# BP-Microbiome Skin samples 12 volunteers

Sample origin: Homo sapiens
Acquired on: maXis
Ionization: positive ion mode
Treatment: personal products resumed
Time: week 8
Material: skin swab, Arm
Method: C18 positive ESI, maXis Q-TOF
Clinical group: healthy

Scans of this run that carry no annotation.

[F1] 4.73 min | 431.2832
idx,m/z,height [%]
1,431.2858,100
2,371.2539,82
3,165.1299,64
4,365.2732,64
5,295.2233,57
6,96.8730,52
7,180.1187,52
8,96.0900,51
9,258.0236,50
10,411.2076,45
11,342.2440,43
12,399.2426,43
13,429.2795,42
14,171.0967,41
15,298.3214,41
16,429.2348,40
17,181.0831,39
18,295.1538,39
19,381.2188,39
20,123.0665,38
21,199.1441,38
22,262.2141,38

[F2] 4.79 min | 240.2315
idx,m/z,height [%]
1,240.2315,100
2,96.9885,12
3,183.1920,12
4,117.0873,11
5,124.0742,11
6,123.9502,11
7,221.1553,10
8,105.0345,9
9,217.1310,8
10,223.1360,7
11,190.0160,7
12,180.9789,3
13,134.8315,3
14,213.2728,2

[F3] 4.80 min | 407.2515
idx,m/z,height [%]
1,407.2501,100
2,139.0495,47
3,405.2532,28
4,139.0865,23
5,163.1092,22
6,121.0385,20
7,347.7606,20
8,231.1321,19
9,161.0629,18
10,168.0318,18
11,294.1064,17
12,348.2910,17
13,139.1147,17
14,373.2234,16
15,176.1522,16
16,122.0410,15
17,236.0694,15
18,353.1942,15
19,374.2951,14
20,388.2766,14
21,390.2338,13
22,391.2161,13

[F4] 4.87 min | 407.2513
idx,m/z,height [%]
1,407.2549,100
2,405.2616,51
3,392.2000,37
4,405.2274,37
5,105.0675,34
6,135.0787,31
7,329.2229,31
8,387.2238,31
9,328.2173,30
10,377.1236,30
11,125.0962,30
12,231.1685,28
13,399.4138,28
14,255.1547,28
15,349.2750,28
16,293.2072,27
17,190.1230,27
18,389.2533,27
19,130.0502,26
20,313.2441,25
21,147.1166,24
22,213.0117,24

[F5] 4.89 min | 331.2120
idx,m/z,height [%]
1,189.1140,100
2,149.0606,53
3,313.1950,44
4,300.2822,40
5,295.2294,39
6,161.1312,39
7,233.1648,35
8,135.1249,35
9,301.1371,34
10,279.1943,33
11,317.1123,33
12,226.2144,32
13,277.2148,32
14,143.1047,31
15,250.1214,31
16,314.1914,31
17,321.1573,31
18,147.1143,31
19,123.0799,29
20,170.9748,29
21,137.1289,28
22,81.0683,28

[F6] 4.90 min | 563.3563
idx,m/z,height [%]
1,133.0853,100
2,563.3583,91
3,509.3050,60
4,206.0597,55
5,545.2571,51
6,119.0856,50
7,116.0657,48
8,280.2250,48
9,153.0958,47
10,183.1087,45
11,185.0859,44
12,201.1581,44
13,229.1368,44
14,231.1293,44
15,327.1371,44
16,371.1483,44
17,129.0900,43
18,449.2850,43
19,124.0799,42
20,176.0732,42
21,183.0442,42
22,330.1905,41

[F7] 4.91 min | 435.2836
idx,m/z,height [%]
1,435.2801,100
2,373.2913,84
3,217.1517,76
4,99.0790,70
5,415.2549,67
6,84.9623,63
7,308.1599,61
8,197.1269,58
9,215.1409,58
10,177.1697,56
11,213.0786,56
12,364.2564,53
13,119.0878,49
14,229.1570,47
15,305.1695,47
16,233.1526,46
17,401.0924,46
18,109.1057,45
19,415.3344,45
20,417.2712,45
21,173.1286,42
22,227.1302,42

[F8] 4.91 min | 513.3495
idx,m/z,height [%]
1,513.3535,100
2,200.8002,29
3,323.2555,25
4,511.2796,25
5,163.0997,23
6,347.0163,22
7,202.9128,22
8,392.7319,22
9,451.2617,22
10,95.0504,21
11,371.2327,20
12,274.1814,20
13,472.7965,20
14,511.2450,19
15,473.1899,19
16,494.1259,19
17,127.0414,19
18,150.0658,19
19,191.1194,19
20,497.1886,19
21,227.1572,18
22,447.9696,18

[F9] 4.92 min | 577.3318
idx,m/z,height [%]
1,517.2272,100
2,413.2465,85
3,575.3167,81
4,89.0620,80
5,139.0750,80
6,317.2504,77
7,291.1481,74
8,486.7123,74
9,176.1023,72
10,268.0311,67
11,95.0834,66
12,563.3130,66
13,152.1160,65
14,277.0956,65
15,166.0536,64
16,254.1492,64
17,323.1769,64
18,246.1383,62
19,191.1029,61
20,347.1572,61
21,438.2612,61
22,461.2462,61

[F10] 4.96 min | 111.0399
idx,m/z,height [%]
1,97.0238,100
2,88.0230,62
3,79.0140,60
4,111.0389,58
5,109.0204,55
6,99.0116,47

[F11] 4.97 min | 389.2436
idx,m/z,height [%]
1,389.2457,100
2,367.8654,45
3,199.1974,43
4,121.0372,39
5,149.0979,37
6,87.0417,36
7,270.1145,36
8,329.2155,36
9,372.2350,36
10,207.1024,33
11,334.2265,33
12,261.1818,32
13,309.2038,32
14,331.2747,32
15,277.1880,30
16,164.1174,29
17,387.1610,29
18,197.0820,28
19,291.1885,26
20,387.1258,26
21,334.2592,25
22,115.0782,25

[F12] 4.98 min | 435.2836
idx,m/z,height [%]
1,435.2818,100
2,122.1069,43
3,139.0486,31
4,107.0863,30
5,179.0345,28
6,247.0808,26
7,121.0985,25
8,301.0989,25
9,373.2696,24
10,222.1216,23
11,403.1060,23
12,259.1298,23
13,405.1072,23
14,418.2723,22
15,183.0978,22
16,250.1495,22
17,271.1741,22
18,284.0714,22
19,185.1398,21
20,387.6971,21
21,280.9539,20
22,433.2670,20

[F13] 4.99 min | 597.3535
idx,m/z,height [%]
1,597.3532,100
2,257.1591,62
3,280.2713,58
4,208.1049,54
5,434.2747,53
6,501.8265,52
7,231.0747,51
8,163.0723,50
9,279.1575,49
10,560.3204,48
11,217.1398,47
12,335.1976,47
13,245.1441,46
14,549.2839,46
15,125.0971,46
16,219.9847,46
17,293.2138,46
18,143.1031,45
19,263.1711,45
20,344.1150,45
21,582.3434,44
22,250.1620,43

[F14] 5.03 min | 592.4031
idx,m/z,height [%]
1,227.1278,100
2,557.3099,76
3,548.9673,75
4,127.0794,64
5,245.1390,63
6,521.3467,62
7,279.1609,59
8,157.0890,58
9,535.7592,58
10,542.7807,58
11,347.1457,55
12,401.2221,54
13,539.3526,53
14,124.0787,53
15,132.1009,53
16,173.1102,53
17,447.1828,52
18,175.1590,51
19,589.3253,51
20,342.2038,50
21,351.1751,50
22,189.1128,49

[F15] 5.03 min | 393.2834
idx,m/z,height [%]
1,283.0539,100
2,193.1252,56
3,145.1029,55
4,357.0717,55
5,149.0592,51
6,227.1780,51
7,221.1776,50
8,332.9958,50
9,213.1676,49
10,315.2457,49
11,291.1615,48
12,179.1410,46
13,281.2307,46
14,107.0842,45
15,300.9127,44
16,200.1526,43
17,136.0763,41
18,273.2313,41
19,217.0344,40
20,328.7001,39
21,332.2416,39
22,167.0695,38

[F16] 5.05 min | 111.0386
idx,m/z,height [%]
1,100.0072,100
2,99.0136,96
3,106.0356,84
4,111.0390,79
5,97.0304,75
6,105.0125,75
7,102.0352,70
8,79.0193,65
9,107.0143,37
10,99.9038,34

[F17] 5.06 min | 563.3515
idx,m/z,height [%]
1,563.3530,100
2,161.0731,57
3,561.3815,51
4,290.9750,49
5,247.1340,45
6,118.0898,43
7,500.1715,43
8,227.1301,43
9,302.1693,41
10,426.2218,40
11,522.3801,39
12,307.0440,39
13,379.1415,39
14,542.3734,39
15,211.1358,37
16,315.2070,36
17,409.1386,36
18,237.1674,36
19,561.0314,36
20,479.3371,35
21,181.1208,34
22,215.1292,34

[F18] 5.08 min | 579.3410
idx,m/z,height [%]
1,577.2911,100
2,425.3275,85
3,576.3243,85
4,579.3413,77
5,363.2210,76
6,241.1373,73
7,293.1254,72
8,346.0206,70
9,533.1258,69
10,156.0765,65
11,361.1931,65
12,245.1442,64
13,249.1664,64
14,563.3566,63
15,339.1620,62
16,375.2034,61
17,294.2087,60
18,387.7481,58
19,125.0949,57
20,365.2242,57
21,522.0711,57
22,94.0683,56

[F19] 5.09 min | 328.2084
idx,m/z,height [%]
1,98.9840,100
2,107.0842,77
3,311.2195,76
4,266.2179,71
5,123.0820,61
6,161.1361,60
7,286.9367,60
8,121.1029,58
9,189.1237,56
10,306.9395,56
11,176.9843,53
12,252.9957,52
13,293.2071,50
14,248.2050,48
15,290.1888,47
16,312.2175,47
17,261.1016,46
18,304.9401,46
19,127.0368,45
20,90.9745,44
21,174.9932,43
22,288.8695,43

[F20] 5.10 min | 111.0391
idx,m/z,height [%]
1,88.0245,100
2,97.0279,97
3,82.0196,95
4,96.0121,82
5,74.9727,70
6,100.0310,65
7,100.8858,50

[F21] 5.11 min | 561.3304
idx,m/z,height [%]
1,403.2448,100
2,511.2446,99
3,198.9030,92
4,219.1099,91
5,558.3975,91
6,369.2318,89
7,386.2268,89
8,559.3189,89
9,401.2185,84
10,523.3528,84
11,394.1787,81
12,245.1940,80
13,365.2660,79
14,263.1228,76
15,137.1009,75
16,211.1646,75
17,227.1270,75
18,447.2668,75
19,171.1414,73
20,385.2156,72
21,153.0514,71
22,422.2908,71

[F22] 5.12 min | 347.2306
idx,m/z,height [%]
1,347.2256,100
2,331.2186,37
3,183.1140,36
4,287.1952,31
5,85.0337,29
6,161.1361,29
7,271.0367,28
8,289.2311,27
9,195.1028,27
10,202.1742,27
11,243.1314,26
12,332.2235,26
13,119.0812,26
14,149.0907,26
15,151.1147,26
16,331.2965,26
17,201.1410,25
18,213.1829,25
19,239.0815,25
20,251.1157,25
21,202.0640,24
22,140.0710,23

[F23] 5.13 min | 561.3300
idx,m/z,height [%]
1,171.1388,100
2,559.3207,93
3,133.0966,87
4,345.2001,85
5,561.3317,81
6,276.0970,80
7,559.3845,76
8,543.3134,75
9,559.4001,74
10,120.9869,73
11,419.2732,68
12,425.2987,63
13,146.1032,62
14,323.1802,62
15,527.3533,62
16,303.1861,61
17,217.0813,59
18,157.0840,58
19,392.8694,58
20,309.2074,57
21,134.0985,56
22,441.1580,56

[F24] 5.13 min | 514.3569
idx,m/z,height [%]
1,171.1367,100
2,211.1732,38
3,343.1017,35
4,416.3272,31
5,454.5316,29
6,322.9872,29
7,171.1548,29
8,177.1257,29
9,410.1363,29
10,163.0927,28
11,211.1328,28
12,198.1244,26
13,514.3557,26
14,146.1080,26
15,296.1281,25
16,493.1361,25
17,99.0512,24
18,231.1413,24
19,315.1504,24
20,121.1007,23
21,396.1309,23
22,341.1014,23

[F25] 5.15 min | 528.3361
idx,m/z,height [%]
1,163.0569,100
2,145.0478,95
3,507.3774,50
4,202.1488,49
5,290.0940,49
6,185.0776,49
7,173.1319,46
8,311.1612,46
9,477.3129,44
10,98.0349,43
11,325.1119,43
12,127.0391,43
13,397.1722,42
14,133.0829,41
15,109.1014,40
16,471.3097,40
17,325.1667,40
18,352.8918,38
19,109.0246,38
20,143.1031,38
21,309.2040,38
22,350.2565,37

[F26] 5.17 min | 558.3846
idx,m/z,height [%]
1,556.3749,100
2,385.2235,92
3,191.1495,81
4,125.0972,80
5,115.0740,77
6,221.1451,76
7,277.1286,73
8,552.4476,73
9,127.0794,69
10,133.0898,68
11,286.2234,68
12,227.1331,67
13,463.2788,62
14,337.1661,61
15,503.2930,61
16,542.4011,61
17,157.0869,60
18,523.4075,59
19,555.3109,59
20,358.8282,58
21,540.3521,58
22,109.0994,57

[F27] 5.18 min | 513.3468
idx,m/z,height [%]
1,513.3467,100
2,457.3248,90
3,116.1192,59
4,477.3198,59
5,298.8919,54
6,422.2705,54
7,127.0750,53
8,114.0527,52
9,305.2041,52
10,161.0655,51
11,107.0822,50
12,175.1195,49
13,293.1527,48
14,450.3033,48
15,260.1421,48
16,265.1389,48
17,223.1718,45
18,169.0979,44
19,211.1647,43
20,139.0491,42
21,295.2122,42
22,211.1387,41

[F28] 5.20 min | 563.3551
idx,m/z,height [%]
1,561.3414,100
2,330.2191,95
3,363.2172,83
4,421.2170,82
5,563.3585,82
6,398.2385,75
7,319.1615,74
8,229.1418,69
9,443.2481,69
10,197.0848,68
11,261.1305,68
12,153.1055,64
13,241.1268,64
14,137.0915,62
15,345.1927,62
16,346.0945,62
17,97.0630,61
18,560.3157,61
19,140.0706,60
20,257.1144,59
21,397.2711,58
22,335.2304,57

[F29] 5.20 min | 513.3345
idx,m/z,height [%]
1,511.3434,100
2,175.1116,67
3,251.2039,58
4,181.1245,57
5,145.0486,56
6,249.1444,54
7,125.0994,51
8,148.0367,51
9,295.2393,51
10,473.3235,49
11,133.0852,47
12,384.2213,46
13,330.1035,45
14,455.3159,44
15,99.0532,43
16,128.1033,43
17,341.1711,41
18,281.1973,40
19,171.1332,38
20,237.1550,38
21,417.2566,36
22,461.2740,36

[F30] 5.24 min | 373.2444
idx,m/z,height [%]
1,313.2165,100
2,233.1068,35
3,160.0528,34
4,211.0836,34
5,137.1008,33
6,279.1308,31
7,127.0547,30
8,345.2442,28
9,315.2950,27
10,371.2704,27
11,173.1119,25
12,314.2157,25
13,167.0977,24
14,107.0842,23
15,272.9940,23
16,241.1762,22
17,373.2496,22
18,159.1160,21
19,185.0532,21
20,201.1099,21
21,239.1275,21
22,332.2161,21
